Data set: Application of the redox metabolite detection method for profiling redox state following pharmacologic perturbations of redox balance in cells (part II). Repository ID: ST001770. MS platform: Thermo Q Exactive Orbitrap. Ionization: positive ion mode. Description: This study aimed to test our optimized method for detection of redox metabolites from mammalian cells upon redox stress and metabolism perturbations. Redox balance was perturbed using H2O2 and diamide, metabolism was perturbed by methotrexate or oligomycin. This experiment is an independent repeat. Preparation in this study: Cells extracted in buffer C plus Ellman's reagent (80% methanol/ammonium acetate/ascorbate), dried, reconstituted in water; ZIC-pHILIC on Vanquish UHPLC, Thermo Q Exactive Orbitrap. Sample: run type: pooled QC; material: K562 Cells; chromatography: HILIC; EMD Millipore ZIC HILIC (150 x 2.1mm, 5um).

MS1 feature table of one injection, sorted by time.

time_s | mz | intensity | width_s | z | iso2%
842 | 186.149 | 3.3e4 | 13 | - | -
842 | 279.180 | 2.8e4 | 9 | - | -
844 | 175.107 | 1.3e5 | 17 | - | -
844 | 218.186 | 5.7e4 | 61 | - | -
844 | 169.086 | 3.9e4 | 24 | - | -
844 | 192.138 | 3.6e4 | 37 | - | -
844 | 415.211 | 3.2e4 | 9 | - | -
844 | 398.874 | 3.1e4 | 11 | - | -
844 | 115.095 | 2.8e4 | 9 | - | -
847 | 212.084 | 5.8e4 | 48 | - | -
847 | 247.165 | 5.7e4 | 144 | - | -
847 | 101.060 | 5.0e4 | 313 | - | -
847 | 91.054 | 3.9e4 | 13 | - | -
847 | 155.990 | 3.9e4 | 35 | - | -
847 | 376.059 | 3.6e4 | 33 | - | -
847 | 157.122 | 3.6e4 | 77 | - | -
847 | 170.129 | 3.4e4 | 24 | - | -
847 | 181.122 | 3.1e4 | 9 | - | -
849 | 175.105 | 5.9e4 | 13 | - | -
849 | 276.074 | 5.2e4 | 22 | - | -
849 | 415.023 | 4.1e4 | 11 | - | -
849 | 180.102 | 3.5e4 | 26 | - | -
849 | 113.060 | 3.4e4 | 17 | - | -
849 | 220.086 | 3.4e4 | 13 | - | -
851 | 70.065 | 1.3e5 | 24 | - | -
851 | 339.041 | 9.2e4 | 22 | - | -
851 | 175.059 | 8.6e4 | 17 | - | -
851 | 259.075 | 7.6e4 | 20 | - | -
851 | 213.075 | 4.7e4 | 15 | - | -
851 | 415.176 | 4.3e4 | 9 | - | -
851 | 182.165 | 3.8e4 | 15 | - | -
851 | 215.158 | 3.1e4 | 9 | - | -
853 | 238.115 | 1.3e5 | 24 | - | -
853 | 179.090 | 1.1e5 | 20 | - | -
853 | 237.081 | 9.7e4 | 20 | - | -
853 | 313.075 | 9.1e4 | 22 | - | -
853 | 393.194 | 8.4e4 | 13 | - | -
853 | 317.047 | 8.2e4 | 22 | - | -
853 | 391.052 | 7.1e4 | 13 | - | -
853 | 278.202 | 6.3e4 | 83 | - | -
